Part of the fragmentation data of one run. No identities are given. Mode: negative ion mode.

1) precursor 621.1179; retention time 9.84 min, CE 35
Top, > 50 %: m/z 301.034 311.018 329.029
Mid, 5–20 %: m/z 214.002 283.024 285.040
Low, ≤ 5 %: m/z 241.059 255.029 257.043 267.030

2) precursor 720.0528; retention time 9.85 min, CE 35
Top, > 50 %: m/z 401.984 427.963
High, 20–50 %: m/z 332.963 355.980 373.952
Mid, 5–20 %: m/z 304.933 314.953 345.959 359.974 375.967 383.974
Low, ≤ 5 %: m/z 205.901 206.908 306.948 320.963 371.975 373.991 414.956

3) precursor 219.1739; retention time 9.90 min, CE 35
Top, > 50 %: m/z 219.174
Low, ≤ 5 %: m/z 219.092 219.210 219.246 219.268

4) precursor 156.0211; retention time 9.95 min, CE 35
Top, > 50 %: m/z 113.059 156.021

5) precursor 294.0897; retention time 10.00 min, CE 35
Top, > 50 %: m/z 88.038 158.101 159.113 160.116 276.079 294.090
High, 20–50 %: m/z 89.042 90.043 157.097 159.101 160.104 162.120 202.090 204.094 218.072
Mid, 5–20 %: m/z 86.023 88.034 161.119

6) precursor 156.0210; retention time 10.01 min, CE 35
Top, > 50 %: m/z 113.059 114.054
High, 20–50 %: m/z 63.391 105.965

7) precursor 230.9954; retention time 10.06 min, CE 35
Top, > 50 %: m/z 151.038
Mid, 5–20 %: m/z 107.048 230.996
Low, ≤ 5 %: m/z 95.951 187.006

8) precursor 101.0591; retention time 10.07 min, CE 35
Top, > 50 %: m/z 56.994 60.992 101.059
Low, ≤ 5 %: m/z 73.028 93.883 99.041

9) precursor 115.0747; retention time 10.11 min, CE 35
Top, > 50 %: m/z 71.012 115.075
Mid, 5–20 %: m/z 68.994 71.049 72.044
Low, ≤ 5 %: m/z 59.887

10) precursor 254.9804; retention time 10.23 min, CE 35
Top, > 50 %: m/z 175.023
High, 20–50 %: m/z 115.002
Mid, 5–20 %: m/z 71.012
Low, ≤ 5 %: m/z 87.007 96.958 112.986 254.980

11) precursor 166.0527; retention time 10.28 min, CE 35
Top, > 50 %: m/z 166.053
High, 20–50 %: m/z 79.956
Mid, 5–20 %: m/z 68.994 78.957
Low, ≤ 5 %: m/z 79.976 80.963 122.031 122.966 140.976

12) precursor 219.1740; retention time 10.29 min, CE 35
Top, > 50 %: m/z 219.174
Low, ≤ 5 %: m/z 78.957 96.958 98.954

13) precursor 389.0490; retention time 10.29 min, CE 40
Top, > 50 %: m/z 96.958
Mid, 5–20 %: m/z 159.112
Low, ≤ 5 %: m/z 88.039 157.097 273.072 291.082

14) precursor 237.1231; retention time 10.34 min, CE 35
Top, > 50 %: m/z 237.123
Mid, 5–20 %: m/z 138.969 166.053 193.133
Low, ≤ 5 %: m/z 63.061 78.957 94.979 156.925 156.936 171.825

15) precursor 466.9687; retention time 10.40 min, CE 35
Top, > 50 %: m/z 251.014 369.004
High, 20–50 %: m/z 96.958 114.950 225.034 281.023 295.004
Mid, 5–20 %: m/z 116.973 179.991 262.162 267.008 276.993 297.079

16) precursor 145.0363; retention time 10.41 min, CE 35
Top, > 50 %: m/z 87.007
High, 20–50 %: m/z 51.554 52.761 54.809 84.840 85.028

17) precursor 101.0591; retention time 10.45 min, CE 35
Top, > 50 %: m/z 56.994 101.059
High, 20–50 %: m/z 60.992
Low, ≤ 5 %: m/z 71.012 73.028 88.960 99.041

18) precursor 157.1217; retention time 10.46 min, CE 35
Top, > 50 %: m/z 157.122
Mid, 5–20 %: m/z 113.059
Low, ≤ 5 %: m/z 61.082

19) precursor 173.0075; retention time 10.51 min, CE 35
Top, > 50 %: m/z 85.028
Mid, 5–20 %: m/z 86.031 111.007 129.018

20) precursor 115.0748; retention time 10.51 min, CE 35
Top, > 50 %: m/z 71.012 115.075
Mid, 5–20 %: m/z 59.012 68.994 71.049 74.023 79.956 98.023

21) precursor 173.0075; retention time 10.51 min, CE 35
Top, > 50 %: m/z 86.031 87.035 156.925
High, 20–50 %: m/z 94.979
Mid, 5–20 %: m/z 85.028 88.038 113.014 131.024 157.925
Low, ≤ 5 %: m/z 76.969 96.959 112.011 130.021 132.028

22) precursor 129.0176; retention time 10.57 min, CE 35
Top, > 50 %: m/z 85.028
Mid, 5–20 %: m/z 58.992 68.994 86.031 129.017

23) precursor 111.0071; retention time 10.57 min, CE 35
Top, > 50 %: m/z 111.007
High, 20–50 %: m/z 67.017
Low, ≤ 5 %: m/z 54.892 67.020 83.907 98.001

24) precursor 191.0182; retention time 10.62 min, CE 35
Top, > 50 %: m/z 111.007
High, 20–50 %: m/z 85.028 87.007
Mid, 5–20 %: m/z 112.010 129.018 191.018
Low, ≤ 5 %: m/z 57.033 86.031 88.011

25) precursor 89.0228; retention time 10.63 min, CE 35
Top, > 50 %: m/z 89.023
Low, ≤ 5 %: m/z 59.012 60.992 71.012 73.010 87.007

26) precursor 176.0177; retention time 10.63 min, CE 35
Top, > 50 %: m/z 87.035 88.038
High, 20–50 %: m/z 96.958
Mid, 5–20 %: m/z 78.957 86.031 114.017 131.025 132.028
Low, ≤ 5 %: m/z 87.014 113.014 158.923

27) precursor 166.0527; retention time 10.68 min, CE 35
Top, > 50 %: m/z 166.053
High, 20–50 %: m/z 79.956
Mid, 5–20 %: m/z 68.994
Low, ≤ 5 %: m/z 80.963 122.031 122.966

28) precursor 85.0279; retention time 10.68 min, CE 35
Top, > 50 %: m/z 85.028
Low, ≤ 5 %: m/z 56.803 57.433

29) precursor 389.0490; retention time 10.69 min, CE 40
Top, > 50 %: m/z 96.958
Low, ≤ 5 %: m/z 88.039 111.007 157.097 159.112 273.070

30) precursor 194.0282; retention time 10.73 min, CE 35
Top, > 50 %: m/z 113.014 114.017
High, 20–50 %: m/z 87.035 88.011 89.014
Mid, 5–20 %: m/z 59.040 88.038 90.017 96.958 112.011 115.020 132.028 194.028
Low, ≤ 5 %: m/z 86.031 87.007 131.024

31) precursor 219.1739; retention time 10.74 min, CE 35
Top, > 50 %: m/z 219.174
Low, ≤ 5 %: m/z 112.011 113.014 114.017

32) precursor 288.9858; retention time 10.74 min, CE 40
Top, > 50 %: m/z 96.958 111.007
High, 20–50 %: m/z 87.007 191.018
Mid, 5–20 %: m/z 85.028 129.018
Low, ≤ 5 %: m/z 110.977 173.009

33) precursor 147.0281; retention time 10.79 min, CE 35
Top, > 50 %: m/z 85.028 87.007 147.028
Mid, 5–20 %: m/z 57.033 59.012 88.010 101.023 103.038 129.018
Low, ≤ 5 %: m/z 50.030

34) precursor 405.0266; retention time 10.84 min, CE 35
Top, > 50 %: m/z 111.007 191.018
Mid, 5–20 %: m/z 85.028 87.007 129.018 173.007

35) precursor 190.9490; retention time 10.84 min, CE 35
Top, > 50 %: m/z 111.007
High, 20–50 %: m/z 85.028 87.007
Mid, 5–20 %: m/z 129.018
Low, ≤ 5 %: m/z 57.033

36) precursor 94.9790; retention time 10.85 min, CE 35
Top, > 50 %: m/z 76.968 94.979

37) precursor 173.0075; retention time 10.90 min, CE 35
Top, > 50 %: m/z 111.007
High, 20–50 %: m/z 85.028
Mid, 5–20 %: m/z 112.011 154.946
Low, ≤ 5 %: m/z 57.033 67.017 129.018 154.958

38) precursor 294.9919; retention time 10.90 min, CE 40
Top, > 50 %: m/z 111.007
Mid, 5–20 %: m/z 112.010 154.997
Low, ≤ 5 %: m/z 85.028 129.018 136.986 138.986 155.014 199.004

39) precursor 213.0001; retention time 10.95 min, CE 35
Top, > 50 %: m/z 87.007
High, 20–50 %: m/z 86.968 126.999
Mid, 5–20 %: m/z 151.000
Low, ≤ 5 %: m/z 99.005

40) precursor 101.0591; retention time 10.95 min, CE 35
Top, > 50 %: m/z 56.994 60.992 101.059
Low, ≤ 5 %: m/z 57.033 71.012 73.028 99.041

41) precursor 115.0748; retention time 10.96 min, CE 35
Top, > 50 %: m/z 71.012 115.075
Mid, 5–20 %: m/z 59.012 68.994 71.049

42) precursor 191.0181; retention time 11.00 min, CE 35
Top, > 50 %: m/z 111.007
High, 20–50 %: m/z 85.028 87.007
Mid, 5–20 %: m/z 112.010 129.018 191.018
Low, ≤ 5 %: m/z 57.033 86.031 88.010

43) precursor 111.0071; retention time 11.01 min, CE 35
Top, > 50 %: m/z 111.007
High, 20–50 %: m/z 67.017
Mid, 5–20 %: m/z 83.012
Low, ≤ 5 %: m/z 79.878 88.868

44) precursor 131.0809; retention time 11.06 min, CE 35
Top, > 50 %: m/z 131.081
Low, ≤ 5 %: m/z 51.005 87.007 87.043 88.039

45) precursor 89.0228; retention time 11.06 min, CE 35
Top, > 50 %: m/z 89.023
Low, ≤ 5 %: m/z 59.012 71.012 73.010

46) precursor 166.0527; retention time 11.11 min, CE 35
Top, > 50 %: m/z 166.053
High, 20–50 %: m/z 79.956
Mid, 5–20 %: m/z 68.994
Low, ≤ 5 %: m/z 60.991 80.964 122.031 122.966 140.976

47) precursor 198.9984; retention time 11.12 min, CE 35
Top, > 50 %: m/z 128.995
High, 20–50 %: m/z 68.994
Mid, 5–20 %: m/z 58.992 146.986
Low, ≤ 5 %: m/z 78.957 130.990

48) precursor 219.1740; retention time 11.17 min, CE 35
Top, > 50 %: m/z 219.174
Low, ≤ 5 %: m/z 219.096 219.139 219.219 219.264

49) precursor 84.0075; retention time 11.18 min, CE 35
Top, > 50 %: m/z 53.128 55.522 56.269 79.574 81.672

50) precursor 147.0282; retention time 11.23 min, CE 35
Top, > 50 %: m/z 87.007 129.018 147.028
High, 20–50 %: m/z 64.905 85.028

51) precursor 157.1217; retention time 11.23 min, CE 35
Top, > 50 %: m/z 157.122
Low, ≤ 5 %: m/z 78.957 86.930 113.059 120.954

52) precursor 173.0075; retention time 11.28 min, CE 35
Top, > 50 %: m/z 111.007 154.946 154.959
Mid, 5–20 %: m/z 85.028 111.080
Low, ≤ 5 %: m/z 57.033 67.997 131.081 154.997 155.946

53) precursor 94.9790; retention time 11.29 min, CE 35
Top, > 50 %: m/z 76.968 94.979

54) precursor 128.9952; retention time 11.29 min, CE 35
Top, > 50 %: m/z 58.992 68.994 128.995
Mid, 5–20 %: m/z 85.028
Low, ≤ 5 %: m/z 67.017 86.031

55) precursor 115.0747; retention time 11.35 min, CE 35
Top, > 50 %: m/z 71.012 115.075
Mid, 5–20 %: m/z 59.012 68.994 71.048

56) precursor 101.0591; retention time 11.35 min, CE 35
Top, > 50 %: m/z 56.994 60.992 101.059
Low, ≤ 5 %: m/z 73.028 99.041

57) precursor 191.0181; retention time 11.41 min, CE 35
Top, > 50 %: m/z 111.007
High, 20–50 %: m/z 85.028 87.007
Mid, 5–20 %: m/z 112.010 129.018 191.018
Low, ≤ 5 %: m/z 57.033 86.031 88.010 173.007

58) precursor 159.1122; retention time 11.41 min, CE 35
Top, > 50 %: m/z 78.957 159.112
Low, ≤ 5 %: m/z 97.064 115.074 118.941

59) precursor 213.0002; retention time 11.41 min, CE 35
Top, > 50 %: m/z 87.007
High, 20–50 %: m/z 86.968 127.000
Mid, 5–20 %: m/z 151.000
Low, ≤ 5 %: m/z 59.012 63.961 64.968 69.971 72.991 78.957 157.097 209.981

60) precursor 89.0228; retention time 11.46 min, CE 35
Top, > 50 %: m/z 89.023
Low, ≤ 5 %: m/z 71.012 73.010 87.007

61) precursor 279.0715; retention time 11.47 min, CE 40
Top, > 50 %: m/z 96.968
High, 20–50 %: m/z 78.957
Mid, 5–20 %: m/z 159.112 216.902 260.910
Low, ≤ 5 %: m/z 245.807

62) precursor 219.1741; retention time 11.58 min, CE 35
Top, > 50 %: m/z 219.174
Low, ≤ 5 %: m/z 78.957

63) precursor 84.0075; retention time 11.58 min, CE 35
Top, > 50 %: m/z 50.919 52.970 52.996 57.080 57.087 58.054 59.014 61.000 62.084 65.970 75.091

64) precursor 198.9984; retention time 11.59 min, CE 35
Top, > 50 %: m/z 128.995
High, 20–50 %: m/z 58.992 68.994
Mid, 5–20 %: m/z 78.958 146.986 159.113

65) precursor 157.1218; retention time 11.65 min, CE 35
Top, > 50 %: m/z 157.122
Low, ≤ 5 %: m/z 77.884 78.957 87.888 104.898 110.922 113.059 138.908

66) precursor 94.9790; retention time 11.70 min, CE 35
Top, > 50 %: m/z 76.968 94.979

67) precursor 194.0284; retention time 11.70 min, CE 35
Top, > 50 %: m/z 96.968 114.017
High, 20–50 %: m/z 87.035 89.014 113.014 176.927
Mid, 5–20 %: m/z 78.958 88.010 88.038 90.017 132.027 154.959 176.894 194.028
Low, ≤ 5 %: m/z 59.040 82.056 112.010 115.021

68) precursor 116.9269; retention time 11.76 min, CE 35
Top, > 50 %: m/z 116.927
High, 20–50 %: m/z 60.992
Mid, 5–20 %: m/z 72.968 73.028 99.924
Low, ≤ 5 %: m/z 69.986 99.007 99.952 113.035

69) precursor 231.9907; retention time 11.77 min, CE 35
Top, > 50 %: m/z 152.034
High, 20–50 %: m/z 108.044
Mid, 5–20 %: m/z 231.991
Low, ≤ 5 %: m/z 79.956

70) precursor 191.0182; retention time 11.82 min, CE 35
Top, > 50 %: m/z 111.007
High, 20–50 %: m/z 85.028 87.007
Mid, 5–20 %: m/z 112.010 129.018 191.018
Low, ≤ 5 %: m/z 57.033 86.031 88.011

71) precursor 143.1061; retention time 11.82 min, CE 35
Top, > 50 %: m/z 143.106
Mid, 5–20 %: m/z 78.998 99.044
Low, ≤ 5 %: m/z 66.015

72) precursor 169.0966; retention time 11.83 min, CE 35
Top, > 50 %: m/z 169.097
Mid, 5–20 %: m/z 50.979 58.028 78.869 81.871 84.873 87.007 87.111 104.857 125.096 129.843 140.823 142.122

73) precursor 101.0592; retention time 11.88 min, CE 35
Top, > 50 %: m/z 56.994 60.992 101.059
Low, ≤ 5 %: m/z 99.041

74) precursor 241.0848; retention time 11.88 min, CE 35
Top, > 50 %: m/z 145.097
Mid, 5–20 %: m/z 67.004 88.953 114.951

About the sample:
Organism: Mus musculus
Instrument: Thermo Q Exactive Orbitrap
Preparation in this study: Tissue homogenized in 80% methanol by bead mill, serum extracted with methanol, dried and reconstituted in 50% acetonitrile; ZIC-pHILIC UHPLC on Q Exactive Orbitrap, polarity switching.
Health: normal pregnancy (euglycemic)
Time: embryonic day 15
Treatment: 13C-glucose infusion of dam for 3 hours
Material: maternal serum
Genotype: wild type dam
Dataset: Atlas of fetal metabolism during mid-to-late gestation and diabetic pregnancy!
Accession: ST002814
